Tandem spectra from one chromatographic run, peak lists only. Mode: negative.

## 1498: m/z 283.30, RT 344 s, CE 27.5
(83.01) 73
(135.00) 110
(161.24) 89
(163.15) 62
(174.15) 360
(187.20) 205
(189.07) 49
(199.10) 202
(226.42) 104
(255.30) 62
(263.38) 89
(265.21) 999
(266.31) 225
(283.29) 435

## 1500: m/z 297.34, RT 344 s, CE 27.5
(155.31) 61
(173.94) 50
(182.98) 182
(202.08) 99
(213.08) 102
(214.17) 54
(225.11) 52
(253.28) 195
(265.00) 48
(279.33) 999
(280.35) 168
(281.08) 115
(282.36) 113
(297.34) 326

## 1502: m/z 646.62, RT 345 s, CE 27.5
(263.18) 220
(347.33) 133
(364.33) 368
(365.38) 590
(390.39) 999
(391.44) 298
(406.46) 205
(598.77) 180
(614.58) 312
(615.76) 136
(616.74) 736
(617.64) 325
(627.65) 417
(628.58) 245

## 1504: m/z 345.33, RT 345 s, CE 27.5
(313.33) 999
(314.39) 149

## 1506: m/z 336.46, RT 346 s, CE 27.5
(221.37) 91
(243.14) 403
(261.14) 149
(291.36) 94
(292.34) 83
(293.13) 249
(305.26) 83
(309.40) 89
(310.38) 103
(315.26) 108
(317.26) 999
(318.25) 193
(319.21) 240
(320.76) 111

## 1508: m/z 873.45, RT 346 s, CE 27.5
(726.61) 313
(741.64) 999
(752.65) 41

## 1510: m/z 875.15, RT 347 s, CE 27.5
(726.68) 999
(727.60) 399
(741.72) 615
(742.72) 375
(743.69) 147
(752.65) 124
(753.66) 68

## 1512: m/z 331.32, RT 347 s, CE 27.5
(313.28) 999
(314.27) 233
(331.34) 44

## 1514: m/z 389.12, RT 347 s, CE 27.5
(297.18) 999
(315.11) 849

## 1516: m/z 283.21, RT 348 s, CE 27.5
(83.04) 125
(135.04) 162
(159.10) 101
(161.15) 60
(163.10) 107
(173.19) 57
(174.11) 625
(187.05) 222
(189.21) 95
(199.08) 329
(214.13) 64
(263.16) 107
(265.19) 999
(266.25) 133

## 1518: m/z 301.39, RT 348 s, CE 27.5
(203.13) 65
(227.05) 70
(257.19) 999
(283.07) 55

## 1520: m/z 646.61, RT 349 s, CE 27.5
(263.24) 236
(347.39) 156
(364.35) 405
(365.47) 631
(390.40) 999
(391.44) 324
(406.43) 231
(598.73) 157
(614.59) 292
(615.79) 153
(616.71) 843
(617.74) 400
(627.62) 427
(628.59) 239

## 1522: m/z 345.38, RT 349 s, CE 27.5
(313.36) 999
(314.28) 149

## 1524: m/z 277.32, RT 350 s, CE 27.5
(179.23) 66
(233.18) 999
(234.28) 50
(259.21) 267

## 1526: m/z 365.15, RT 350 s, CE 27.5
(273.35) 999
(291.23) 298

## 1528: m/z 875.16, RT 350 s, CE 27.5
(726.58) 810
(727.59) 288
(741.69) 999
(742.71) 494
(743.70) 215
(752.64) 74
(753.66) 47

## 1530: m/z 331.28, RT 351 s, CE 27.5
(313.27) 999
(314.24) 238
(331.24) 51

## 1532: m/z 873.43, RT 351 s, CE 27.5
(726.61) 139
(741.62) 999

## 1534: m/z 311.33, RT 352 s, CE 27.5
(182.92) 670
(184.00) 157
(211.19) 44
(247.21) 76
(293.20) 999
(294.26) 124
(311.28) 289

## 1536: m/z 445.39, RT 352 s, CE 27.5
(190.96) 90
(295.28) 44
(313.27) 999
(314.37) 185
(331.26) 42
(415.29) 321
(416.36) 104
(427.42) 120
(428.44) 42

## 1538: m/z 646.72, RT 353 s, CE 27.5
(263.23) 211
(347.40) 116
(364.31) 341
(365.39) 537
(366.52) 101
(390.40) 999
(391.43) 267
(406.48) 178
(598.68) 130
(614.62) 330
(616.69) 806
(617.79) 339
(627.67) 330
(628.58) 247

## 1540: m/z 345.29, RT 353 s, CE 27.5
(313.30) 999
(314.31) 137

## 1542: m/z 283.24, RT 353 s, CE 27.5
(135.09) 46
(174.14) 112
(175.26) 34
(187.29) 50
(199.17) 89
(239.28) 83
(251.20) 35
(255.13) 40
(261.17) 43
(264.57) 182
(265.22) 544
(266.09) 121
(281.27) 36
(283.20) 999

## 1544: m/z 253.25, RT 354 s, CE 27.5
(83.03) 32
(94.98) 14
(195.21) 16
(208.16) 13
(209.09) 23
(217.19) 15
(221.05) 20
(234.43) 32
(235.24) 249
(236.27) 21
(253.15) 999

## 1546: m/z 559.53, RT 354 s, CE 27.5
(427.38) 999
(428.46) 349

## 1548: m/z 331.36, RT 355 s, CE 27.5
(313.29) 999
(314.27) 160

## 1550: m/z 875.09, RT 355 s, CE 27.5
(726.58) 386
(727.63) 145
(741.62) 999
(742.65) 576
(743.70) 251
(752.52) 42

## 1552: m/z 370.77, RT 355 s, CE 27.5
(253.78) 92
(255.00) 132
(311.17) 305
(312.20) 999
(313.23) 356
(314.24) 73
(326.35) 287
(327.42) 133
(350.20) 138
(351.29) 275
(352.23) 416
(353.31) 697
(354.27) 736
(355.35) 178

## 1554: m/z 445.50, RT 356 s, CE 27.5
(191.06) 107
(295.18) 44
(313.23) 999
(314.25) 212
(331.32) 47
(415.32) 343
(416.33) 120
(427.39) 130
(428.49) 48

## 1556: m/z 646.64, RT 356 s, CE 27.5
(263.17) 210
(347.35) 117
(364.39) 320
(365.38) 546
(366.40) 112
(390.43) 999
(391.50) 246
(406.51) 188
(614.65) 301
(615.79) 188
(616.68) 741
(617.68) 350
(627.57) 347
(628.59) 211

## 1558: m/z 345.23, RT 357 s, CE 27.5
(313.29) 999
(314.31) 188
(331.30) 55

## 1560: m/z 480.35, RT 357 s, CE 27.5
(408.58) 132
(409.40) 999
(423.46) 87
(424.36) 662
(425.42) 59

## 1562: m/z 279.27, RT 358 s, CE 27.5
(234.27) 69
(259.19) 53
(261.19) 999
(262.27) 132
(279.17) 42

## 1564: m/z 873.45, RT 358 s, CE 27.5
(726.63) 86
(741.68) 999
(742.65) 63

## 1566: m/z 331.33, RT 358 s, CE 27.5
(313.29) 999
(314.27) 237
(331.28) 47

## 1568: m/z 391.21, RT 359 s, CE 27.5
(299.21) 999
(317.21) 423

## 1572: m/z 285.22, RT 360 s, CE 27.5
(82.90) 51
(123.06) 70
(159.12) 99
(161.16) 46
(163.10) 66
(174.07) 775
(175.13) 51
(189.16) 131
(201.24) 149
(265.18) 120
(267.20) 999
(268.30) 157

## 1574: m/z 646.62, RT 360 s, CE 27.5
(263.18) 241
(364.39) 380
(365.35) 621
(366.33) 121
(390.40) 999
(391.41) 257
(406.45) 194
(598.57) 123
(614.68) 357
(615.83) 210
(616.63) 786
(617.64) 338
(627.60) 311
(628.66) 200

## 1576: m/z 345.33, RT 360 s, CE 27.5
(313.30) 999
(314.31) 150

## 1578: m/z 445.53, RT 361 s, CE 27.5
(191.00) 94
(313.33) 999
(314.28) 212
(415.33) 329
(416.36) 109
(427.34) 102
(428.39) 48

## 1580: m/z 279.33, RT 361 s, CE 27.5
(259.09) 42
(261.19) 999
(262.25) 156

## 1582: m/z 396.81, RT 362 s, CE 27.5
(321.23) 146
(339.44) 177
(351.25) 210
(352.14) 272
(353.12) 317
(355.19) 171
(364.28) 173
(368.60) 257
(369.22) 999
(370.19) 214
(377.44) 521
(378.26) 385
(379.24) 160
(396.58) 144

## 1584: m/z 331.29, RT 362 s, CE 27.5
(313.31) 999
(314.24) 254
(331.31) 46

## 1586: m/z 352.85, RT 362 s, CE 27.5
(265.22) 74
(293.81) 94
(294.87) 231
(309.43) 136
(320.21) 112
(321.30) 105
(324.34) 195
(325.35) 192
(334.27) 92
(335.35) 146
(336.23) 999
(337.18) 969
(338.24) 177
(347.34) 237

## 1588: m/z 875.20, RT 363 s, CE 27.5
(726.72) 287
(727.72) 104
(741.74) 999
(742.73) 565
(743.70) 205
(752.76) 43

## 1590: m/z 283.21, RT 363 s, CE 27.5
(82.95) 155
(135.10) 335
(159.01) 215
(160.99) 119
(163.17) 179
(174.08) 970
(187.18) 439
(189.06) 151
(199.06) 412
(255.25) 122
(264.41) 158
(265.17) 999
(266.21) 183
(283.19) 219

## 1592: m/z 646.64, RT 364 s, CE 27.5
(263.19) 236
(364.43) 353
(365.38) 545
(366.38) 122
(390.38) 999
(391.41) 213
(406.40) 197
(598.60) 137
(614.70) 289
(615.82) 162
(616.68) 740
(617.71) 291
(627.54) 288
(628.61) 201

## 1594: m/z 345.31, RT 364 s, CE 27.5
(313.27) 999
(314.26) 246
(331.28) 59

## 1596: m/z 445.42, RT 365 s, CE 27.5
(191.07) 101
(295.24) 47
(313.32) 999
(314.25) 218
(415.31) 366
(416.29) 117
(427.36) 142
(428.48) 44

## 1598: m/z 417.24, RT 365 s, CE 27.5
(325.21) 420
(343.23) 999

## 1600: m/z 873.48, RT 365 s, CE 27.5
(726.64) 102
(741.63) 999
(742.63) 106

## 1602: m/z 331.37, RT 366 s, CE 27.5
(313.35) 999
(314.28) 162

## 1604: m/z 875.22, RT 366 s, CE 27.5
(712.41) 62
(726.66) 385
(727.56) 152
(741.67) 999
(742.66) 584
(743.81) 238
(752.65) 42

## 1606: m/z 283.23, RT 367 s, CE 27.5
(82.79) 135
(135.04) 222
(159.23) 155
(161.09) 87
(163.11) 88
(174.02) 702
(175.05) 105
(187.15) 312
(189.12) 163
(198.99) 301
(263.31) 82
(265.08) 999
(266.26) 123
(283.33) 156

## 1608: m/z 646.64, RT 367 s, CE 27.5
(263.20) 204
(364.38) 389
(365.34) 554
(366.38) 130
(390.35) 999
(391.39) 272
(406.41) 203
(598.64) 130
(614.69) 309
(615.83) 211
(616.62) 778
(617.64) 325
(627.55) 296
(628.63) 244

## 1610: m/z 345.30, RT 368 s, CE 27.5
(313.39) 999
(314.28) 136

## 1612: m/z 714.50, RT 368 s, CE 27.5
(253.22) 513
(254.25) 43
(281.27) 999
(282.31) 91
(450.27) 192
(478.38) 58

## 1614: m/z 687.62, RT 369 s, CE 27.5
(253.20) 252
(339.45) 170
(365.26) 999
(366.36) 161
(393.31) 146
(568.46) 143
(626.56) 777
(627.53) 225
(644.58) 406
(645.40) 187
(655.80) 142
(656.72) 155
(670.74) 174
(687.67) 138

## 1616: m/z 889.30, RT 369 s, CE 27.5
(311.35) 70
(726.57) 980
(727.77) 749
(740.57) 999
(741.55) 959
(752.58) 100
(766.75) 392
(767.65) 944
(768.66) 330
(811.73) 307
(814.12) 78
(825.54) 176
(826.66) 558
(828.54) 130

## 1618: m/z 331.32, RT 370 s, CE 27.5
(313.27) 999
(314.34) 221
(331.22) 45

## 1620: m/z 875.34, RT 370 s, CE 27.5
(726.62) 435
(727.73) 213
(728.72) 72
(741.70) 999
(742.73) 637
(743.73) 226
(752.72) 58

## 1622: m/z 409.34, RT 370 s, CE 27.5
(335.24) 999
(336.20) 245
(352.40) 54
(391.23) 154
(392.34) 57

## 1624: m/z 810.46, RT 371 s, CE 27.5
(367.58) 61
(648.61) 999
(731.38) 48
(749.27) 56

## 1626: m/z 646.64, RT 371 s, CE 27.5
(263.23) 193
(364.38) 357
(365.37) 544
(366.41) 117
(390.39) 999
(391.47) 241
(406.42) 166
(598.63) 143
(614.64) 280
(615.82) 161
(616.65) 707
(617.77) 265
(627.58) 300
(628.67) 246

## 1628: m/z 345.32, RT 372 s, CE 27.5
(313.36) 999
(314.32) 145

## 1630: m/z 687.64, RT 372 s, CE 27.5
(311.49) 87
(339.24) 179
(365.22) 999
(366.26) 340
(393.20) 587
(394.29) 133
(524.66) 98
(626.49) 606
(627.48) 289
(644.49) 506
(654.37) 108
(656.60) 98
(657.70) 96
(670.09) 167

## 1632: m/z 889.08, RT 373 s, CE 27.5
(708.33) 43
(726.67) 999
(727.73) 273
(740.63) 655
(741.58) 323
(752.76) 86
(765.77) 44
(766.69) 276
(767.50) 527
(768.52) 139
(810.55) 81
(811.54) 120
(825.73) 191
(826.73) 276

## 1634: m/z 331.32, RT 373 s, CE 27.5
(313.33) 999
(314.26) 252
(331.32) 53

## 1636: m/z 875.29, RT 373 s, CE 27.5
(712.40) 54
(726.66) 515
(727.66) 307
(728.67) 132
(741.64) 999
(742.62) 547
(743.67) 226
(752.66) 80

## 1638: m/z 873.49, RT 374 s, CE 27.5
(726.62) 176
(741.69) 999
(742.82) 118

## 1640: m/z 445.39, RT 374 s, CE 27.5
(190.99) 90
(295.34) 44
(313.29) 999
(314.30) 228
(415.36) 326
(416.39) 94
(427.39) 113
(428.46) 63

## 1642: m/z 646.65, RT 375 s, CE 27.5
(263.22) 226
(347.38) 135
(364.55) 441
(365.40) 549
(390.44) 999
(391.43) 279
(406.38) 231
(598.62) 156
(614.63) 281
(615.88) 176
(616.71) 817
(617.74) 285
(627.59) 397
(628.55) 271

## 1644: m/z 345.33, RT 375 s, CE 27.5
(313.24) 999
(314.35) 232
(331.23) 56

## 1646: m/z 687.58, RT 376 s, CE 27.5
(365.35) 999
(366.16) 121
(393.31) 184
(524.60) 112
(626.59) 365
(627.59) 337
(641.92) 116
(643.73) 108
(644.67) 384
(645.60) 213
(648.74) 92
(655.89) 93
(665.90) 199
(685.85) 82

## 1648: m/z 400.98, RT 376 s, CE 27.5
(294.93) 801
(295.91) 43
(400.86) 999

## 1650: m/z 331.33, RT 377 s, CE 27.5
(313.25) 999
(314.34) 239
(331.24) 59

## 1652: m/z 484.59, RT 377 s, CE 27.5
(400.93) 41
(440.92) 999
(458.92) 46

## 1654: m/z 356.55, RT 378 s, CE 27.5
(294.87) 999
(305.66) 63
(310.88) 162
(312.40) 890
(313.09) 251
(333.97) 42
(336.93) 44

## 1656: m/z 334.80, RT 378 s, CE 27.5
(294.96) 999

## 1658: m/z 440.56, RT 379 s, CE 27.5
(334.91) 53
(378.58) 192
(400.94) 999
(401.85) 49

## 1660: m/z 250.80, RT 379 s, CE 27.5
(138.06) 57
(179.09) 68
(188.84) 154
(205.48) 45
(206.69) 999
(233.14) 103
(235.02) 55

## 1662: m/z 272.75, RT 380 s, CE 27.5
(228.48) 59
(229.08) 999

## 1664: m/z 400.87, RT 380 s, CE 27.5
(294.84) 842
(295.87) 55
(377.98) 98
(400.78) 999

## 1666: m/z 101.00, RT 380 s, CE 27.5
(56.99) 137
(101.02) 999

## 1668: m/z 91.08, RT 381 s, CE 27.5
(58.98) 40
(70.92) 45
(88.98) 18
(90.86) 999

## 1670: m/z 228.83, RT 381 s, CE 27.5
(167.11) 65
(183.14) 49
(184.87) 648
(188.97) 999
(210.10) 79
(210.94) 79

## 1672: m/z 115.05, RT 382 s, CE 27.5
(70.99) 82
(97.04) 11
(114.91) 999

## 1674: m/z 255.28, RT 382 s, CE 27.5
(210.97) 109
(236.90) 999
(238.00) 65
(246.02) 59
(248.12) 60
(255.17) 225

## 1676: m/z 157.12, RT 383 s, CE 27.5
(99.14) 11
(107.88) 7
(110.99) 9
(113.06) 77
(113.91) 6
(127.00) 8
(129.07) 14
(137.91) 11
(138.93) 55
(157.00) 999

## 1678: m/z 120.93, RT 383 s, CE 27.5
(77.03) 30
(93.03) 10
(120.97) 999

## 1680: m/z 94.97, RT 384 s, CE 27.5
(65.05) 5
(94.85) 999

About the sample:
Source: Rattus norvegicus
Mass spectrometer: Thermo Q Exactive Orbitrap
Method: negative mode, reversed phase C18-PFP
Material: brain tissue
Sample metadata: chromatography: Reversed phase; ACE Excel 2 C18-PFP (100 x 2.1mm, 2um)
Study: Cocaine administration and withdrawal
